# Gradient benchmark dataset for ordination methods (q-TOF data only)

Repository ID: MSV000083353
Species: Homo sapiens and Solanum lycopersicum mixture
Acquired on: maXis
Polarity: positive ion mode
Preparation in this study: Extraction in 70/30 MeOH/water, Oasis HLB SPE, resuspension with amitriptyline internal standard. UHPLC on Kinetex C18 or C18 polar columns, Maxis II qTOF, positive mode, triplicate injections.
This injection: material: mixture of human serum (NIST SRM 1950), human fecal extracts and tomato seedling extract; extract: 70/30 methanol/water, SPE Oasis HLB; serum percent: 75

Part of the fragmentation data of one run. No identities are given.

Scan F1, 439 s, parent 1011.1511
|peak_mz|Rel. Int.|
|:-:|:-:|
|518.3220|999|
|104.1075|425|
|459.2482|394|
|519.3250|163|
|496.3387|70|
|510.3533|57|
|460.2530|55|
|184.0755|44|
|478.3321|24|
|520.3352|22|
|926.5217|17|
|511.3557|16|
|105.1111|15|
|479.3325|14|
|762.9720|14|
|1011.1617|13|
|198.0917|13|
|313.2742|13|
|928.5347|13|
|516.3202|12|
|927.5116|11|
|497.3292|11|
|459.1939|11|

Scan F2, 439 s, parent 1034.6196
|peak_mz|Rel. Int.|
|:-:|:-:|
|496.3393|999|
|184.0742|268|
|497.3421|265|
|104.1075|127|
|478.3325|65|
|498.3453|36|
|479.3283|20|
|496.2626|20|
|518.3208|17|
|258.1060|17|
|86.0989|13|
|185.0785|11|
|105.1091|11|

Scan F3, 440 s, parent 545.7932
|peak_mz|Rel. Int.|
|:-:|:-:|
|184.0728|999|
|496.3372|124|
|282.9822|98|
|300.9864|96|
|104.1060|88|
|185.0744|68|
|331.2159|51|
|535.2238|47|
|264.9759|47|
|201.0071|46|
|478.3248|41|
|124.9983|36|
|258.1110|35|
|497.3462|34|
|313.2038|33|
|182.9960|31|
|313.2701|26|
|240.9700|25|
|246.9549|24|
|98.9757|22|
|375.0221|21|
|357.0145|19|
|387.2383|19|
|295.1950|17|
|467.2018|16|
|186.0751|16|
|144.9819|15|
|296.1830|15|

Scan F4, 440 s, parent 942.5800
|peak_mz|Rel. Int.|
|:-:|:-:|
|496.3395|999|
|184.0718|468|
|497.3429|245|
|104.1068|179|
|478.3290|65|
|498.3513|39|
|185.0769|32|
|519.3336|26|
|518.3231|25|
|258.1103|21|
|313.2732|13|
|186.0784|11|
|497.2845|11|
|84.0831|10|

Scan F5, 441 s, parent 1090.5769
|peak_mz|Rel. Int.|
|:-:|:-:|
|104.1069|999|
|496.3378|927|
|184.0732|280|
|497.3418|274|
|518.3256|250|
|1090.5758|162|
|478.3236|147|
|595.2500|94|
|459.2491|87|
|539.2923|83|
|519.3312|67|
|596.2520|44|
|313.2759|42|
|498.3340|41|
|613.2618|36|
|597.2677|32|
|496.2298|32|
|126.0461|31|
|166.0181|29|
|127.0421|29|
|239.2403|29|

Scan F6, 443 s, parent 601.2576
|peak_mz|Rel. Int.|
|:-:|:-:|
|601.2620|999|
|221.1497|155|
|165.0896|114|
|203.1305|114|
|233.1545|98|
|270.9802|93|
|339.2893|88|
|207.1316|74|
|225.1582|69|
|507.3480|68|
|185.1333|66|
|209.1363|66|
|599.4230|66|
|313.2040|62|
|274.0009|62|
|198.9679|59|
|95.0894|59|
|201.1249|57|
|215.1478|56|
|314.2105|56|
|179.1043|55|
|247.1528|53|
|359.1839|53|
|499.1850|53|
|207.1002|52|
|204.0334|50|

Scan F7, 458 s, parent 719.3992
|peak_mz|Rel. Int.|
|:-:|:-:|
|719.3936|999|
|491.2617|247|
|469.2069|183|
|492.2611|57|
|307.2226|51|
|185.0399|38|
|146.1116|38|
|268.1544|34|
|470.2060|32|
|398.9984|29|
|493.2711|29|
|240.1022|27|
|119.0836|26|
|100.1135|26|
|122.1046|25|
|335.1404|24|

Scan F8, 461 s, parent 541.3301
|peak_mz|Rel. Int.|
|:-:|:-:|
|485.2633|999|
|104.1078|527|
|146.9815|229|
|339.2893|229|
|539.3187|194|
|504.3459|131|
|184.0736|122|
|475.2157|86|
|486.2636|64|
|240.1006|54|
|86.0974|54|
|339.2200|53|
|505.3484|46|
|340.2922|41|
|504.2751|38|
|541.3259|33|
|441.2381|32|
|105.1111|31|
|445.2042|28|
|163.0149|28|
|457.1955|27|
|321.2125|27|
|445.2704|27|
|337.2003|22|
|476.2191|21|
|254.9927|21|
|216.9805|20|
|177.0050|19|

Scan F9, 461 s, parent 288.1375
|peak_mz|Rel. Int.|
|:-:|:-:|
|184.0739|999|
|256.0021|844|
|214.9419|566|
|272.9900|384|
|252.9588|319|
|237.9970|272|
|240.1020|258|
|181.0265|229|
|196.9279|220|
|206.9215|195|
|270.9675|195|
|188.9206|174|
|231.9246|162|
|98.9852|151|
|274.0185|147|
|104.1075|146|
|125.0003|131|
|178.9142|130|
|102.0874|124|
|232.9546|124|
|274.9943|114|
|166.0660|113|
|213.9476|109|
|237.9628|108|
|131.0030|98|
|224.0058|95|
|109.1031|92|
|256.9966|89|

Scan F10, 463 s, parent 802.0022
|peak_mz|Rel. Int.|
|:-:|:-:|
|104.1076|999|
|485.2624|468|
|544.3365|396|
|184.0770|180|
|486.2621|166|
|504.3503|147|
|545.3419|122|
|105.1134|76|
|185.0788|75|
|522.3615|66|
|334.9536|64|
|339.2947|62|
|340.2911|57|
|560.3098|53|
|505.3485|50|
|501.2254|49|
|545.3087|48|
|541.3366|47|
|541.8157|47|
|125.0019|45|
|575.6459|44|
|675.0090|44|
|504.2855|44|
|221.0667|43|

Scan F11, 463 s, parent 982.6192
|peak_mz|Rel. Int.|
|:-:|:-:|
|522.3553|999|
|184.0726|470|
|523.3618|297|
|104.1084|272|
|544.3365|109|
|524.3591|89|
|504.3469|53|
|485.2624|49|
|185.0760|40|
|335.2594|17|
|545.3278|17|

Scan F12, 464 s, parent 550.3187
|peak_mz|Rel. Int.|
|:-:|:-:|
|184.0726|999|
|104.1070|338|
|504.3454|319|
|520.2480|192|
|240.0965|170|
|522.3571|126|
|125.0006|119|
|505.3397|103|
|185.0764|101|
|224.1015|91|
|314.0254|84|
|379.0027|83|
|86.0976|81|
|273.0000|79|
|339.2908|78|
|518.2327|72|
|519.2395|65|
|149.1352|64|
|98.9842|54|
|258.0156|54|
|277.1091|53|
|163.0144|53|
|293.9744|52|
|255.9984|51|
|522.2482|51|
|282.0073|51|
|356.2055|48|
|517.2338|46|

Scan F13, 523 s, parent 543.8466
|peak_mz|Rel. Int.|
|:-:|:-:|
|487.2791|999|
|104.1069|390|
|341.3074|194|
|146.9825|117|
|506.3609|93|
|488.2828|73|
|342.3109|56|
|443.2448|50|
|240.0976|45|
|184.0760|45|
|185.0784|36|
|105.1103|35|
|216.9781|33|
|503.2468|31|
|180.9569|31|
|283.2607|30|
|334.9666|29|
|507.3597|27|
|198.9676|26|
|343.2338|25|
|363.2783|24|
|125.0007|23|
|477.2271|22|
|274.2579|21|
|163.0180|20|

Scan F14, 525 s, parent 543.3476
|peak_mz|Rel. Int.|
|:-:|:-:|
|487.2777|999|
|104.1078|507|
|341.3055|299|
|146.9817|154|
|506.3625|143|
|240.0999|97|
|184.0738|96|
|216.9777|74|
|488.2800|72|
|254.9949|54|
|86.0975|48|
|342.3120|44|
|443.2532|41|
|477.2264|40|
|198.9674|40|
|506.2932|37|
|503.2419|31|
|447.2906|28|
|465.2242|28|
|181.0237|28|
|203.0477|27|
|334.9595|26|
|180.9556|24|
|507.3630|24|
|513.7957|22|
|376.0314|22|
|447.2177|21|
|258.0401|20|

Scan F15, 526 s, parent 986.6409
|peak_mz|Rel. Int.|
|:-:|:-:|
|524.3717|999|
|184.0723|380|
|525.3733|239|
|104.1070|170|
|506.3583|77|
|524.3117|49|
|546.3434|46|
|526.3823|39|
|185.0764|31|
|487.2743|27|
|547.3502|18|
|86.0986|16|
|341.3035|14|
|507.3681|14|
|258.1148|13|
|524.2488|13|
|527.3743|12|
|359.9431|11|

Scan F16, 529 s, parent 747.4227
|peak_mz|Rel. Int.|
|:-:|:-:|
|747.4305|999|
|469.2077|291|
|519.2940|194|
|366.9201|54|
|243.0804|52|
|487.2768|50|
|117.0703|50|
|327.1747|48|
|256.0960|47|
|520.2910|47|
|193.1157|44|
|469.1541|44|
|127.0965|43|

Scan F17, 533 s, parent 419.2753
|peak_mz|Rel. Int.|
|:-:|:-:|
|419.2769|999|
|155.0097|120|
|183.0409|92|
|293.1375|41|
|333.1707|39|
|98.9844|33|
|339.2244|25|
|294.1430|22|
|139.0108|19|
|177.0889|19|
|171.0641|18|
|184.8903|16|
|285.1749|15|
|334.1775|15|
|335.2049|15|

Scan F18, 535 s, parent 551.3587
|peak_mz|Rel. Int.|
|:-:|:-:|
|551.3542|999|
|184.0749|95|
|251.1908|32|
|142.0541|31|
|191.0130|28|
|282.1667|28|
|171.0711|26|

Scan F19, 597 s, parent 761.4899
|peak_mz|Rel. Int.|
|:-:|:-:|
|184.0743|999|
|307.2257|121|
|759.4316|112|
|275.2042|111|
|349.2368|66|
|308.2295|60|
|599.4332|58|
|131.0836|55|
|582.4186|53|
|229.1409|42|
|107.0843|40|
|191.1762|38|
|147.1161|37|
|105.0720|36|
|149.1395|36|
|389.1776|35|
|321.2160|35|
|737.9289|33|
|109.1006|32|
|519.2881|32|
|135.1163|31|
|327.2241|31|
|267.1700|30|
|149.0945|29|
|483.2175|29|
|719.9221|29|
|473.2066|29|
|201.1590|28|

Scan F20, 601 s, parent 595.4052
|peak_mz|Rel. Int.|
|:-:|:-:|
|317.1782|999|
|335.1891|383|
|318.1819|138|
|336.1911|67|
|358.2062|48|
|319.1805|33|
|337.1959|18|
|283.1095|10|

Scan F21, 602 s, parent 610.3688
|peak_mz|Rel. Int.|
|:-:|:-:|
|332.1440|999|
|333.1487|677|
|330.1271|538|
|255.0651|323|
|303.1022|204|
|282.1002|195|
|328.1160|190|
|331.1334|174|
|304.1064|164|
|264.0816|161|
|329.1168|159|
|183.9801|156|
|317.1148|151|
|278.0937|146|
|288.0941|146|
|238.0630|145|
|243.0634|143|
|276.0794|137|
|269.0817|133|
|206.0042|129|
|215.0392|122|
|213.0343|121|
|113.9740|117|
|275.0744|114|
|301.0843|113|
|256.0856|111|
|237.0587|110|
|165.9706|109|

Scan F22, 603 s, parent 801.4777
|peak_mz|Rel. Int.|
|:-:|:-:|
|801.4753|999|
|491.2574|323|
|551.2896|126|
|184.0746|124|
|317.2079|77|
|333.1987|65|
|267.1124|57|
|519.2912|55|
|127.0410|50|
|335.1517|50|
|407.3505|50|
|639.4355|48|
|149.0931|43|
|227.0642|43|
|741.9211|42|

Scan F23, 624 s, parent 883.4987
|peak_mz|Rel. Int.|
|:-:|:-:|
|883.5007|999|
|313.2673|57|
|628.2672|56|
|627.2670|52|
|330.9572|50|
|305.9761|48|

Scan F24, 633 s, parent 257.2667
|peak_mz|Rel. Int.|
|:-:|:-:|
|257.2633|999|
|149.9469|447|
|88.0776|379|
|102.0924|365|
|129.9637|280|
|160.9821|273|
|148.9579|271|
|95.0879|250|
|207.8690|248|
|134.9615|244|
|133.9756|232|
|166.9842|232|
|116.9765|225|
|214.2132|198|
|152.9525|183|
|228.8923|178|
|146.0847|176|
|208.9382|174|

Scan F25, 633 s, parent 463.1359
|peak_mz|Rel. Int.|
|:-:|:-:|
|299.0609|999|
|225.0436|875|
|223.0647|540|
|300.0630|410|
|281.0491|297|
|184.9516|243|
|285.0132|210|
|207.0348|192|
|283.0342|174|
|226.0448|171|
|301.0573|114|
|186.9475|92|
|227.0235|72|
|149.0459|71|
|167.0533|55|
|284.0261|54|
|355.0629|53|
|248.9856|48|
|282.0486|48|
|209.0187|48|
|224.0617|38|
|286.0099|38|
|208.0293|37|
|203.1755|35|
|326.0331|35|
|313.2030|29|
|135.1172|29|
|134.1027|28|

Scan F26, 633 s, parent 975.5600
|peak_mz|Rel. Int.|
|:-:|:-:|
|975.5643|999|
|353.2659|132|
|681.3444|72|
|354.2719|58|
|697.3326|48|
|325.1236|37|

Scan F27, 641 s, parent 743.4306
|peak_mz|Rel. Int.|
|:-:|:-:|
|743.4326|999|
|184.0751|202|
|307.2267|175|
|465.2113|151|
|520.3125|118|
|519.2990|110|
|259.2022|100|
|247.1237|81|
|167.0341|76|
|583.4319|75|
|307.9988|54|

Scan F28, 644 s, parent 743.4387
|peak_mz|Rel. Int.|
|:-:|:-:|
|743.4311|999|
|465.2081|161|
|519.2943|146|
|335.2563|64|
|466.2157|39|
|520.2917|37|
|184.0707|30|
|307.2299|26|
|581.3807|20|
|465.1474|19|
|129.0705|18|
|336.2699|17|
|91.0381|16|
|185.0450|16|
|521.2852|15|
|381.2112|15|
|465.1078|14|

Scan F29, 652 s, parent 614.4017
|peak_mz|Rel. Int.|
|:-:|:-:|
|334.1584|999|
|295.1013|402|
|335.1690|401|
|275.0719|293|
|332.1418|213|
|277.0891|197|
|278.0976|180|
|255.0670|166|
|264.0767|122|
|337.1646|115|
|291.1065|100|
|279.0952|82|
|336.1703|77|
|263.0707|74|
|296.1047|74|
|281.0768|71|
|269.0810|70|
|337.2044|70|
|257.0809|66|
|183.9838|64|
|265.0886|61|
|303.1114|61|
|352.1765|60|
|165.9726|59|
|227.0531|58|
|260.0537|55|
|145.1075|55|
|289.0899|55|

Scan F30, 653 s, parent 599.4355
|peak_mz|Rel. Int.|
|:-:|:-:|
|337.2053|999|
|319.1937|324|
|338.2083|212|
|320.1975|137|
|355.2139|65|
|233.1546|36|
|123.0443|31|
|337.1484|31|
|157.0999|29|
|345.2269|29|
|133.1030|29|
|167.1097|27|
|165.0899|27|
|321.1870|26|
|183.1174|25|
|109.1032|24|
|149.0949|24|
|195.1191|23|
|191.1387|23|
|185.0968|22|
|231.1143|22|
|307.1815|22|
|337.0259|22|
|287.1814|22|
|198.1402|21|
|121.1045|21|
|283.2654|21|
|361.2164|21|

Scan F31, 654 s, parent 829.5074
|peak_mz|Rel. Int.|
|:-:|:-:|
|829.5020|999|
|519.2933|191|
|313.2673|78|
|507.3946|66|
|184.0768|58|
|277.2198|52|
|252.1217|52|
|109.0300|50|
|743.4257|47|
|415.2303|46|

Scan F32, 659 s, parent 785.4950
|peak_mz|Rel. Int.|
|:-:|:-:|
|184.0732|999|
|785.4933|305|
|185.0770|141|
|491.2613|99|
|335.2545|46|
|229.1408|45|
|535.2994|40|
|275.2035|36|
|186.0780|35|
|492.2693|31|
|155.1123|29|
|147.1159|27|
|277.2142|22|
|519.2982|21|
|609.4742|21|
|159.1163|21|
|277.1847|21|
|171.0379|20|
|171.1197|19|
|576.6407|19|

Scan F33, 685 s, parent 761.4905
|peak_mz|Rel. Int.|
|:-:|:-:|
|184.0730|999|
|307.2268|337|
|219.1751|176|
|581.4175|110|
|308.2275|93|
|349.2372|92|
|275.2018|90|
|582.4167|81|
|185.0734|78|
|121.1035|70|
|276.2005|62|
|133.1025|44|
|125.0001|44|
|105.0700|42|
|719.9189|40|
|464.2844|32|
|104.1055|30|
|177.1276|30|
|186.0797|30|
|465.2827|30|
|135.1166|29|
|173.1307|29|
|532.4070|27|
|737.9471|27|
|343.1729|26|
|134.9587|25|
|491.3809|25|
|309.2332|25|

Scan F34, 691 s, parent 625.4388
|peak_mz|Rel. Int.|
|:-:|:-:|
|622.0290|999|
|623.0315|366|
|540.0072|146|
|477.9892|64|
|558.0169|47|
|541.0083|46|
|475.9951|34|
|393.9695|33|
|455.9858|29|
|415.9715|25|
|413.9763|21|
|331.9551|19|
|478.9898|18|
|351.9594|17|
|559.0178|14|
|289.9454|13|
|542.0084|12|
|353.9563|11|

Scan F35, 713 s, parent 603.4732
|peak_mz|Rel. Int.|
|:-:|:-:|
|339.2205|999|
|340.2222|325|
|321.2097|267|
|357.2313|167|
|341.2200|100|
|181.1239|96|
|107.0819|85|
|337.2059|81|
|111.0802|74|
|231.1317|63|
|362.2335|63|
|189.1275|62|
|93.0584|60|
|323.2163|58|
|357.2003|57|
|307.1793|55|
|221.1728|54|
|93.0729|52|
|207.1425|52|

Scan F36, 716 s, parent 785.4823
|peak_mz|Rel. Int.|
|:-:|:-:|
|184.0737|999|
|785.4847|211|
|491.2592|56|
|185.0748|45|
|782.5680|21|
|492.2588|18|
|783.5630|14|
|273.1877|13|
|313.2730|12|
|154.0296|11|
|783.4868|11|
|306.2879|10|
|535.2882|10|

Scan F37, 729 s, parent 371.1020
|peak_mz|Rel. Int.|
|:-:|:-:|
|285.0110|999|
|267.0001|499|
|299.0620|498|
|268.9820|416|
|287.0033|229|
|286.0113|170|
|281.0522|148|
|283.0251|127|
|300.0590|127|
|267.9939|112|
|250.9676|100|
|303.0189|89|
|270.9724|85|
|269.9804|75|
|282.0500|75|
|167.0525|73|
|149.0474|67|
|225.0463|57|
|301.0573|57|
|265.0276|54|
|169.0297|51|
|278.9727|51|
|339.0400|50|
|98.9756|49|
|355.0644|45|
|167.9401|37|
|227.0836|34|
|226.0430|34|

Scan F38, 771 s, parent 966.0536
|peak_mz|Rel. Int.|
|:-:|:-:|
|335.2582|999|
|962.5818|389|
|831.4604|357|
|497.3099|297|
|335.1499|296|
|659.3610|265|
|261.2196|198|
|336.2606|190|
|832.4598|184|
|571.2365|174|
|332.1509|149|
|333.1481|134|
|337.1447|117|
|145.0481|117|
|961.5741|116|
|963.5911|115|
|833.4631|115|
|409.1815|103|
|225.0394|102|
|834.4468|96|
|595.4704|90|
|279.0884|85|
|336.1483|78|
|262.2246|77|
|149.1330|74|
|353.1281|70|
|498.3134|69|
|227.0590|68|

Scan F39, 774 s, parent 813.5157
|peak_mz|Rel. Int.|
|:-:|:-:|
|813.5115|999|
|184.0737|474|
|519.2881|208|
|535.2922|131|
|335.2697|79|
|185.0749|47|
|520.3054|45|
|318.2058|34|
|99.0799|34|
|497.3330|32|
|121.0994|27|
|277.1938|27|
|311.1266|27|
|811.5685|27|

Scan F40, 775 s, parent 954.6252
|peak_mz|Rel. Int.|
|:-:|:-:|
|335.2581|999|
|681.3490|170|
|261.2259|169|
|337.2774|158|
|613.4747|113|
|336.2577|112|
|243.2148|96|
|187.1466|72|
|135.1193|69|
|595.4842|67|
|260.2134|63|
|231.2136|58|
|259.1985|56|
|173.1362|53|
|145.0504|50|
|241.1988|46|
|163.1452|44|
|338.2867|42|
|263.2378|42|
|175.1492|41|
|281.2117|39|
|279.1803|39|
|333.2403|37|
|95.0788|36|
|235.1364|36|
|660.3666|34|
|193.1610|34|
|147.1160|33|

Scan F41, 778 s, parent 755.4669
|peak_mz|Rel. Int.|
|:-:|:-:|
|184.0748|999|
|755.4719|528|
|491.2594|120|
|109.0666|62|
|393.1816|60|
|86.0952|57|
|492.2541|52|
|371.1693|43|
|123.0439|42|

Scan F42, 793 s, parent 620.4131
|peak_mz|Rel. Int.|
|:-:|:-:|
|540.0059|999|
|477.9891|374|
|558.0156|323|
|475.9949|212|
|393.9688|210|
|455.9884|173|
|413.9779|136|
|415.9723|129|
|331.9527|117|
|541.0087|79|
|351.9587|72|
|289.9439|66|
|457.9851|53|
|395.9698|50|
|269.9367|43|
|333.9490|40|
|353.9572|39|
|329.9564|38|
|559.0233|38|
|373.9638|38|
|352.9425|37|
|291.9401|36|
|290.9275|36|
|349.9673|35|
|620.4100|35|
|311.9458|32|
|287.9453|31|
|247.9325|29|

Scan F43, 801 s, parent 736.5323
|peak_mz|Rel. Int.|
|:-:|:-:|
|736.5314|999|
|184.0717|109|
|342.2804|67|
|437.1874|48|
|410.9665|40|

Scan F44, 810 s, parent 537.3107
|peak_mz|Rel. Int.|
|:-:|:-:|
|256.2633|999|
|311.2939|995|
|284.2921|412|
|283.2628|359|
|537.3094|319|
|312.2940|81|
|282.2858|64|
|535.2739|61|
|262.2551|60|
|250.2516|52|
|302.3101|51|
|285.2911|47|
|283.2289|45|
|280.2593|39|
|274.2639|37|
|177.0936|31|
|257.2617|29|
|88.0773|28|

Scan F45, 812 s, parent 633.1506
|peak_mz|Rel. Int.|
|:-:|:-:|
|633.1486|999|
|357.0688|129|
|301.0584|88|
|223.0638|79|
|299.0614|79|
|225.0560|79|
|355.0688|72|
|285.0118|62|
|287.0070|62|
|358.0667|57|
|356.0722|55|
|286.0105|38|
|359.0715|34|
|224.0642|33|
|361.0326|32|
|300.0631|31|
|359.0255|26|
|226.0446|26|
|207.0349|24|
|360.0471|20|
|287.9982|19|
|431.0801|19|
|269.0008|18|
|519.4077|18|
|228.0406|17|
|167.0537|16|
|227.0392|15|
|169.0520|15|

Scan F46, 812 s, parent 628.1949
|peak_mz|Rel. Int.|
|:-:|:-:|
|355.0696|999|
|223.0637|734|
|299.0614|589|
|285.0092|563|
|356.0704|357|
|225.0430|316|
|359.0279|276|
|281.0532|166|
|300.0634|149|
|357.0670|149|
|266.9992|148|
|371.1017|142|
|286.0084|140|
|224.0652|134|
|167.0555|100|
|301.0611|94|
|429.0895|79|
|287.0103|69|
|341.0199|67|
|297.0828|63|
|226.0445|62|
|360.0324|62|
|149.0459|60|
|373.0888|56|
|372.0987|50|
|361.0263|41|
|282.0474|37|
|430.0883|37|

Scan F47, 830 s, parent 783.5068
|peak_mz|Rel. Int.|
|:-:|:-:|
|184.0735|999|
|783.4985|185|
|519.2972|56|
|505.2814|51|
|124.9980|41|
|185.0736|34|
|146.9782|18|
|575.5192|16|
|97.1040|15|
|149.1329|15|
|295.1597|13|
|520.2905|12|

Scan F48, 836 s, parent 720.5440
|peak_mz|Rel. Int.|
|:-:|:-:|
|720.5386|999|
|184.0738|80|
|593.4662|42|
|148.9951|41|
|307.2278|41|
|576.5049|37|
|313.2783|33|
|360.3258|33|
|497.2841|31|

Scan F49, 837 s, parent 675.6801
|peak_mz|Rel. Int.|
|:-:|:-:|
|184.0731|999|
|338.3411|398|
|321.3139|160|
|303.3070|129|
|339.3446|105|
|185.0769|70|
|212.2058|48|
|149.1344|43|
|107.0875|41|
|153.1266|40|
|109.1007|38|
|322.3151|37|
|95.0875|36|
|125.0004|35|
|254.2475|34|
|135.1160|34|
|268.2643|33|
|123.1172|30|
|191.1777|30|
|111.1168|30|
|177.1599|29|
|97.0632|29|
|112.1250|28|
|139.1118|26|
|226.2175|25|
|304.3070|25|
|181.1610|25|
|121.1034|24|

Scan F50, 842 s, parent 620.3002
|peak_mz|Rel. Int.|
|:-:|:-:|
|561.2853|999|
|540.0058|920|
|562.2889|431|
|477.9906|325|
|558.0170|321|
|475.9953|166|
|393.9699|161|
|593.2784|141|
|455.9868|133|
|415.9726|105|
|413.9779|98|
|331.9528|91|
|461.2307|91|
|533.2549|81|
|460.2220|77|
|351.9603|75|
|541.0112|63|
|563.2928|63|
|594.2814|56|
|457.9820|51|
|459.2173|46|
|473.2325|45|
|373.9625|45|
|575.2657|37|
|289.9408|37|
|462.2335|36|
|353.9564|36|
|487.2493|33|

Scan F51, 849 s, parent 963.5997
|peak_mz|Rel. Int.|
|:-:|:-:|
|963.6052|999|
|683.3907|93|
|335.2577|55|
|684.3615|54|
